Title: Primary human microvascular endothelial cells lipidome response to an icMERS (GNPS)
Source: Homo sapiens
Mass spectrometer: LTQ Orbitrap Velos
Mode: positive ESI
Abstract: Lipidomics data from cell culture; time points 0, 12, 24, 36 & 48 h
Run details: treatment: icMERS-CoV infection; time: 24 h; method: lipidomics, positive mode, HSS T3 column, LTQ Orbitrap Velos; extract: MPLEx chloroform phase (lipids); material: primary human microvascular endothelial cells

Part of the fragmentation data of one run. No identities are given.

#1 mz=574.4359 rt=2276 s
(237.2066,7.0);(255.2357,9.4);(427.4728,9.4)
(434.6694,6.6);(455.4547,15.3);(473.4135,29.5)
(490.3517,6.9);(499.2770,6.6);(514.5312,8.9)
(515.5711,9.1);(516.4376,48.2);(517.3993,13.9)
(518.4689,53.8);(519.4885,7.2);(529.4323,13.4)
(537.5245,12.2);(539.1665,24.2);(542.5505,13.0)
(555.5051,39.8);(556.5848,100.0);(557.5211,36.8)
(565.4257,13.2)

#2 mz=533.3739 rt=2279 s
(196.2474,5.2);(213.2371,4.2);(417.4103,8.3)
(445.3511,4.2);(459.3549,12.2);(473.5125,89.7)
(474.3890,77.1);(475.5755,24.2);(477.4397,8.9)
(487.5437,4.2);(497.5243,6.8);(515.5317,100.0)
(516.4728,23.5)

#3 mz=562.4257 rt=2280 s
(251.1726,4.5);(294.3427,4.6);(329.0773,5.7)
(406.7501,4.9);(432.2835,9.6);(460.3583,4.9)
(467.1407,41.2);(473.2741,19.0);(475.3535,19.0)
(502.4620,15.5);(503.5035,8.7);(504.5137,9.0)
(506.3896,10.5);(507.3813,12.8);(517.5508,7.2)
(527.3113,15.1);(530.3550,5.6);(532.5364,4.5)
(534.8375,5.7);(543.8055,22.2);(544.5090,100.0)
(545.4581,31.2)

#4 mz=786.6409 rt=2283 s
(133.0858,4.3);(171.1378,11.1);(184.0729,100.0)
(207.9977,5.1);(227.2000,34.6);(228.2028,7.0)
(309.2785,4.5);(314.3414,10.4);(418.2592,4.5)
(601.5176,14.1)

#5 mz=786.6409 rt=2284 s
(184.0383,5.2);(227.2237,4.4);(314.3334,28.4)
(417.2679,4.6);(418.2931,11.5);(419.3482,6.3)
(473.3365,41.9);(474.3130,100.0);(475.3115,81.1)
(601.5245,27.1);(768.7105,4.8)

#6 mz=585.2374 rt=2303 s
(211.1452,23.3);(339.9651,13.7);(529.2471,4.9)
(566.7640,6.9);(568.1119,100.0)

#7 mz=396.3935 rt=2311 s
(130.0762,7.9);(192.1753,5.7);(268.1953,4.2)
(312.2952,5.1);(323.3389,27.3);(324.2774,5.4)
(338.3072,7.1);(340.1871,4.9);(350.3543,16.9)
(351.4140,7.0);(360.3800,12.9);(361.2982,4.4)
(364.4047,4.4);(368.4024,20.2);(378.3789,100.0)
(379.3468,25.6)

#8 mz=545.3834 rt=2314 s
(432.3346,10.9);(433.3744,6.8);(457.4723,6.3)
(471.2692,10.6);(487.5120,12.5);(488.3676,23.2)
(489.3929,100.0);(499.4345,7.4);(500.3664,52.6)
(501.3853,4.2);(509.5695,7.2);(527.4663,81.2)
(528.4468,12.4)

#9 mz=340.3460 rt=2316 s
(304.3176,5.0);(305.3326,44.8);(323.3250,100.0)

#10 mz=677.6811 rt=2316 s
(161.1860,5.4);(184.0728,100.0);(185.0762,18.2)
(223.1276,6.9);(244.2616,7.1);(305.2987,6.0)
(317.7569,5.4);(390.8542,6.9);(395.2670,28.4)
(422.4826,6.0);(481.4885,6.7)

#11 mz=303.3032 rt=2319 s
(95.1205,28.2);(97.1364,13.8);(107.0831,12.6)
(109.1078,23.9);(121.1100,46.1);(123.1051,22.9)
(135.1475,92.3);(137.1502,20.0);(149.1528,100.0)
(151.1470,13.1);(163.1784,71.8);(165.1762,11.2)
(177.1688,57.4);(191.1750,40.9);(193.2173,16.7)
(205.1951,38.6);(207.2415,25.0);(219.2198,34.6)
(221.2025,27.1);(233.2620,37.6);(247.2529,38.8)
(261.2668,16.2)

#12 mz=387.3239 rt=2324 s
(173.1072,9.0);(201.1431,100.0);(219.0913,8.7)
(331.1464,6.5);(369.2415,5.2);(370.3896,5.6)

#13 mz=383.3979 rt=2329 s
(123.1026,6.0);(137.1529,4.3);(155.1902,11.1)
(229.2618,6.2);(253.2015,5.8);(257.2578,4.5)
(270.3047,20.5);(271.2733,12.2);(285.3316,54.2)
(295.3605,6.2);(309.3508,4.7);(324.3745,15.2)
(325.3842,4.1);(327.2166,18.6);(339.3869,4.1)
(355.4225,66.8);(365.3540,100.0);(366.4120,17.9)

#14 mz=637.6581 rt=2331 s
(133.0851,7.4);(135.0796,5.5);(163.0747,16.2)
(167.9689,6.1);(179.1063,9.5);(223.1146,4.3)
(335.1831,5.7);(363.1733,7.0);(393.0843,19.6)
(401.1860,17.6);(402.1899,30.1);(403.1920,30.6)
(457.2522,7.4);(458.2517,30.5);(459.2552,36.3)
(525.1838,41.4);(525.2886,9.0);(560.1235,5.8)
(563.3227,5.9);(577.8865,4.7);(581.2422,100.0)
(593.0188,5.7)

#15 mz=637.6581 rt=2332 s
(312.3312,12.5);(326.4026,82.7);(458.3634,4.4)
(459.3606,5.7);(580.4211,6.9);(581.3232,100.0)
(582.2824,21.9);(619.6347,12.8);(629.3102,5.5)

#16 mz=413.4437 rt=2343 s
(203.2057,4.3);(217.2781,4.6);(245.2410,18.1)
(269.2656,7.0);(271.3281,5.0);(283.3266,5.5)
(287.1398,12.7);(295.2891,5.5);(301.2238,24.0)
(315.3075,4.8);(325.2696,6.8);(329.3912,7.9)
(353.3107,16.7);(355.2956,20.2);(357.2780,26.9)
(358.3288,4.7);(366.4294,14.5);(367.3755,4.3)
(368.4539,8.4);(381.4368,7.1);(395.3873,100.0)
(396.4086,40.3)

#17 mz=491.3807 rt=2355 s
(270.2756,5.3);(417.4250,5.0);(431.4530,7.4)
(435.2510,19.3);(455.4889,9.1);(473.4664,100.0)
(474.4371,10.1);(483.0462,4.4)

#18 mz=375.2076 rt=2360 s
(109.1042,5.6);(123.1001,4.2);(151.1934,4.5)
(165.2049,4.9);(293.2548,4.7);(319.1697,100.0)
(320.1702,11.4);(357.3564,19.3);(358.3084,6.2)

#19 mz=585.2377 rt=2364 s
(211.1437,22.5);(339.9669,12.0);(568.0604,100.0)

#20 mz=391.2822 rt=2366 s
(71.0912,13.0);(113.1174,33.3);(149.0034,100.0)
(167.0314,19.8);(261.0249,16.9);(279.1749,84.6)
(335.2827,5.6);(363.1777,5.2);(373.3498,16.6)

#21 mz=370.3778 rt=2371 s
(300.3468,6.1);(314.1376,5.5);(325.3498,7.2)
(352.4095,100.0);(353.3203,10.7);(355.0961,6.5)

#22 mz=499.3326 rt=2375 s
(387.2068,18.6);(443.2694,100.0);(499.3316,16.6)

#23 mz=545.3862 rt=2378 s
(221.7836,5.6);(415.3312,4.0);(417.4387,6.2)
(432.4612,6.5);(457.2898,4.0);(471.4057,7.8)
(482.3004,9.3);(485.4971,13.1);(487.4976,11.6)
(489.2739,76.5);(500.1614,84.9);(501.2138,11.4)
(502.3772,6.1);(509.4724,15.6);(510.5794,7.8)
(527.4129,100.0);(528.4288,21.5)

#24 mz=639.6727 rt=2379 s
(312.7440,15.7);(313.6837,15.3);(326.3772,27.6)
(328.3360,51.1);(352.4012,8.5);(353.3542,24.8)
(449.4160,13.6);(467.3417,9.2);(541.5887,13.7)
(554.4559,11.6);(558.6532,9.9);(576.5742,11.5)
(579.5437,19.6);(581.4255,13.8);(582.3436,22.4)
(583.4074,100.0);(584.4902,28.0);(603.5260,12.1)
(604.5605,20.5);(611.6286,9.9);(621.5331,94.1)
(622.4637,37.4)

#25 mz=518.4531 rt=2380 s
(251.2908,4.8);(352.3961,5.5);(363.3043,7.3)
(406.3512,100.0);(407.3499,13.3);(473.3463,6.5)
(500.5376,13.3);(501.4203,15.9)

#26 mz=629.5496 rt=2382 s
(271.2519,7.1);(314.3601,67.2);(315.3625,97.1)
(316.3537,28.5);(341.2964,100.0);(342.3344,17.0)
(343.3973,12.7);(345.2462,8.1);(490.4402,6.8)
(517.4786,25.5);(518.5352,7.3);(611.6041,8.6)
(612.4484,8.5)

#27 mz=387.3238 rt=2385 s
(173.1208,9.6);(201.1560,100.0);(219.1374,8.9)
(243.2642,4.9);(331.1906,8.2);(369.2468,6.9)

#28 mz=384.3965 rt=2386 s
(310.3096,47.3);(323.3297,100.0);(324.3616,6.5)
(328.3561,21.1);(338.3769,17.0);(342.3713,7.8)
(366.3715,96.9)

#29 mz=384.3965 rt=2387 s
(323.3752,30.8);(366.3852,100.0);(367.3325,12.1)

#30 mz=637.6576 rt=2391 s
(312.3096,17.6);(326.3485,100.0);(581.2471,29.3)
(619.4685,4.0)

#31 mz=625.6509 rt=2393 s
(312.3794,54.7);(313.3553,100.0);(314.3408,53.9)
(339.2909,8.1);(607.4144,4.0)

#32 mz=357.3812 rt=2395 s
(140.1503,7.9);(171.1550,27.7);(189.1532,4.2)
(203.2532,19.7);(231.1825,7.7);(232.2356,6.7)
(247.2771,11.3);(265.2903,7.0);(269.1271,6.7)
(273.3155,4.9);(282.7590,6.5);(287.3257,6.0)
(299.0666,4.0);(301.2080,15.8);(302.3314,6.0)
(311.0833,5.6);(312.3453,92.5);(313.2674,6.1)
(322.7046,4.3);(328.3586,5.7);(339.3427,100.0)
(340.2836,12.0)

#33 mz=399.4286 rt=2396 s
(129.1199,4.2);(199.1206,12.2);(231.1468,43.3)
(255.1903,21.0);(273.2911,20.1);(299.1883,100.0)
(311.3538,6.4);(338.3444,4.2);(339.3730,31.1)
(340.3596,4.0);(341.3650,5.0);(343.3849,7.3)
(353.4163,7.2);(381.3231,43.0);(382.4336,13.2)

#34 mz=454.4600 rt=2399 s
(315.2113,4.0);(329.1906,5.8);(333.0205,4.1)
(422.4306,11.9);(423.4583,4.9);(436.4591,49.9)
(437.3892,100.0);(454.4537,75.9)

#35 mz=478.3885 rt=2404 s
(432.5183,7.8);(433.2990,100.0);(460.4105,13.0)
(461.4068,7.9)

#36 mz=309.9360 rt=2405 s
(109.1326,48.4);(110.1296,7.0);(137.1430,27.7)
(140.1043,8.3);(141.1648,10.8);(149.1896,11.2)
(151.1521,32.7);(156.1704,12.6);(170.2179,13.7)
(197.0528,10.1);(198.2487,26.7);(239.2889,17.9)
(247.1148,12.4);(252.2762,12.1);(253.2293,16.5)
(254.2969,36.1);(268.3041,12.6);(273.1829,12.9)
(275.2718,10.5);(277.2890,20.8);(281.3250,11.9)
(292.3258,100.0)

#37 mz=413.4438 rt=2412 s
(111.1166,4.5);(126.9669,4.5);(129.0548,5.8)
(149.0592,5.7);(171.0051,10.7);(175.1124,5.9)
(189.0157,14.3);(203.1441,7.4);(224.7947,4.2)
(245.1542,6.5);(298.3057,4.5);(301.1399,100.0)
(302.1454,16.2);(310.1660,5.2);(353.3562,7.0)
(357.2432,6.8);(388.2101,4.7);(394.4337,6.7)
(395.3319,13.5);(395.4020,12.3)

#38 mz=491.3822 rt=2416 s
(165.1505,4.0);(379.2536,4.8);(431.3943,11.6)
(435.3847,9.8);(455.5248,12.1);(472.8896,6.8)
(473.5083,100.0);(474.4609,8.0)

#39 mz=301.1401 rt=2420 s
(97.0529,8.3);(135.1632,7.4);(149.1965,10.8)
(155.1188,8.5);(159.1978,9.3);(169.0184,14.9)
(173.2257,8.7);(177.1650,9.2);(180.0226,8.7)
(189.1765,21.8);(217.1504,22.4);(231.0474,18.1)
(233.0772,7.5);(239.2670,12.7);(241.1762,12.4)
(242.0100,14.0);(245.1238,40.6);(255.2434,34.2)
(259.1627,8.5);(265.8442,7.0);(283.2379,100.0)
(284.2476,30.6)

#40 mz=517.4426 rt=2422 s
(363.3476,15.6);(405.3294,100.0);(406.4035,6.9)
(499.4459,7.7);(502.3781,12.1)

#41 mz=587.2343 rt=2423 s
(211.1740,13.5);(250.1867,42.7);(341.0030,4.2)
(341.9657,8.2);(569.3470,33.3);(570.2042,100.0)

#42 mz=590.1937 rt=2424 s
(194.0412,4.0);(240.2463,5.5);(309.3583,9.4)
(335.2332,5.5);(474.5576,4.3);(490.8414,4.5)
(515.6589,5.7);(529.5735,8.3);(530.5107,27.0)
(531.5595,20.6);(532.5540,10.6);(543.8640,5.3)
(544.9573,4.1);(545.5934,10.4);(546.5442,5.1)
(553.5579,6.7);(554.5799,7.9);(555.4595,4.2)
(571.6132,35.8);(572.5698,71.0);(573.4801,100.0)
(581.1637,5.9)

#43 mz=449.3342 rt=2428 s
(123.0935,7.7);(165.1948,13.0);(183.1166,6.0)
(270.3352,5.8);(389.4378,5.7);(391.3316,14.8)
(393.3586,14.2);(413.3764,11.5);(431.4361,100.0)
(432.3189,5.5)

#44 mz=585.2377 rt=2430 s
(211.1920,23.7);(340.0198,12.5);(566.9278,5.6)
(568.1849,100.0)

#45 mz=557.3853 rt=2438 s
(123.0803,4.1);(295.1449,4.1);(389.1872,15.7)
(445.2485,100.0);(501.3108,44.5);(557.3773,10.7)

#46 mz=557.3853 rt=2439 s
(292.1449,11.1);(445.2430,8.9);(501.2951,100.0)
(538.8320,5.7);(539.4677,20.2);(540.4003,32.5)
(549.0544,4.1)

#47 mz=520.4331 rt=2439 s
(97.0994,13.7);(123.1167,15.1);(140.1197,12.7)
(204.9543,12.7);(227.1990,35.7);(237.1127,29.5)
(253.2684,14.1);(264.2676,27.1);(328.7173,13.2)
(364.3193,13.3);(383.2296,12.6);(393.4139,17.6)
(405.7769,12.8);(406.3222,26.7);(407.3268,100.0)
(408.3280,95.1);(478.6845,13.7);(502.4173,15.1)
(505.4279,28.2)

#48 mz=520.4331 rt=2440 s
(169.1926,4.6);(197.0633,9.7);(199.0831,7.4)
(227.2877,9.7);(264.2910,9.1);(365.3511,5.9)
(366.3737,5.4);(406.4568,9.3);(407.4740,39.7)
(408.3360,33.5);(414.4215,6.3);(446.3828,4.6)
(464.2942,13.1);(465.3273,6.3);(474.3857,7.0)
(475.4488,7.4);(484.8313,8.2);(488.5332,5.5)
(502.4505,100.0);(503.3620,66.7);(504.4643,5.9)
(505.4152,6.8)

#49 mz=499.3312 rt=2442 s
(387.2070,16.4);(443.2695,100.0);(499.3318,16.3)

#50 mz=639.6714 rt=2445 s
(229.1660,5.3);(283.2430,5.7);(297.3527,7.1)
(433.3319,5.0);(509.5052,5.3);(527.3432,8.3)
(536.5273,5.7);(538.6083,4.7);(558.4520,5.2)
(563.6171,5.9);(565.5213,6.3);(579.5978,8.0)
(580.5238,5.4);(581.5390,29.5);(582.5398,10.1)
(583.4346,100.0);(584.4904,17.3);(603.6109,5.1)
(621.5330,54.1);(622.6407,12.8);(623.5031,7.9)
(639.6660,85.2)

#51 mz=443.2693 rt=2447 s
(331.3136,4.7);(387.2662,100.0);(388.3094,7.8)
(425.3224,20.8);(426.4400,4.4)

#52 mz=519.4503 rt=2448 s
(252.1622,4.7);(363.3301,4.9);(364.2985,16.3)
(365.3223,13.1);(405.2856,9.8);(406.3479,76.3)
(407.3504,100.0);(413.4014,7.1);(447.4716,5.8)
(501.4279,34.7);(502.5510,6.2);(504.4844,21.7)

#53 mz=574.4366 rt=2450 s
(237.2382,13.3);(308.1433,10.0);(309.2131,8.0)
(369.1107,9.4);(392.4681,7.7);(420.3920,20.9)
(431.2590,7.9);(461.4205,12.8);(462.4053,13.6)
(485.5720,9.4);(487.3788,21.0);(490.4182,10.8)
(498.5282,10.0);(515.5311,8.8);(516.4243,17.8)
(518.2503,52.8);(521.3887,9.8);(538.5239,26.8)
(539.4222,20.1);(555.8626,35.0);(556.5004,100.0)
(557.3264,56.0)

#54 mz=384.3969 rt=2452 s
(310.3099,35.5);(323.3299,43.9);(324.3607,11.2)
(328.3544,8.6);(342.3720,6.0);(366.3719,100.0)

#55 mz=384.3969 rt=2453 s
(366.4238,100.0);(367.3911,13.9)

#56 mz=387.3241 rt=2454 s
(173.0724,11.0);(201.1133,100.0);(217.1361,5.6)
(219.1090,12.6);(243.1813,9.8);(331.1546,9.0)
(352.4237,6.9);(369.3373,9.4);(370.3197,13.5)

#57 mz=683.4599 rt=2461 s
(283.3515,4.0);(429.2180,5.8);(623.4932,5.9)
(624.4938,35.3);(625.6959,4.7);(627.5999,4.0)
(665.0604,7.8);(666.2711,100.0)

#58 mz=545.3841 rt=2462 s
(307.2999,9.8);(347.3709,4.7);(403.4043,4.1)
(415.4576,5.5);(432.3916,5.1);(433.2242,8.3)
(443.4947,5.0);(459.3752,8.5);(461.4908,8.3)
(471.4109,14.7);(485.5274,9.3);(487.5363,12.4)
(489.2363,83.7);(499.5843,9.0);(500.4622,12.4)
(501.5282,8.6);(502.4645,10.1);(509.4278,7.7)
(515.6732,4.3);(526.5898,4.6);(527.4805,100.0)
(528.4016,17.9)

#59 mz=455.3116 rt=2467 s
(155.1324,7.4);(216.1531,14.8);(217.1855,14.1)
(245.2128,12.9);(259.1651,8.6);(287.2100,14.4)
(311.2530,8.0);(315.1995,27.1);(329.3129,13.9)
(343.1467,9.6);(353.2728,6.8);(385.3534,14.7)
(395.3367,11.3);(397.2272,8.6);(399.2443,70.1)
(400.3194,12.2);(413.4374,31.0);(419.4563,6.4)
(423.4091,8.5);(427.4543,6.8);(437.2991,100.0)
(438.3973,49.2)

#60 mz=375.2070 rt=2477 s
(319.1531,100.0);(320.1536,11.1);(357.3693,9.5)

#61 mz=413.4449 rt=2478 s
(123.1631,10.0);(149.1204,7.4);(203.1590,11.1)
(217.2501,7.4);(245.2321,12.3);(255.2560,15.5)
(259.1718,7.8);(283.2313,20.6);(287.2983,21.4)
(301.1132,50.5);(309.3301,8.0);(311.3417,7.2)
(312.7012,7.9);(329.2231,9.2);(353.3633,17.8)
(357.3868,20.5);(367.4250,43.9);(368.3898,10.4)
(377.2904,9.5);(395.3471,100.0);(396.3282,61.8)
(397.2826,8.9)

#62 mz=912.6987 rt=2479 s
(227.2000,94.3);(255.2313,100.0);(283.0182,16.4)

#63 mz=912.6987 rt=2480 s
(227.1517,68.7);(255.1865,100.0);(282.9854,13.3)
(630.5675,5.7);(651.5467,9.1);(652.5391,49.9)
(653.6379,5.6);(895.6527,8.5)
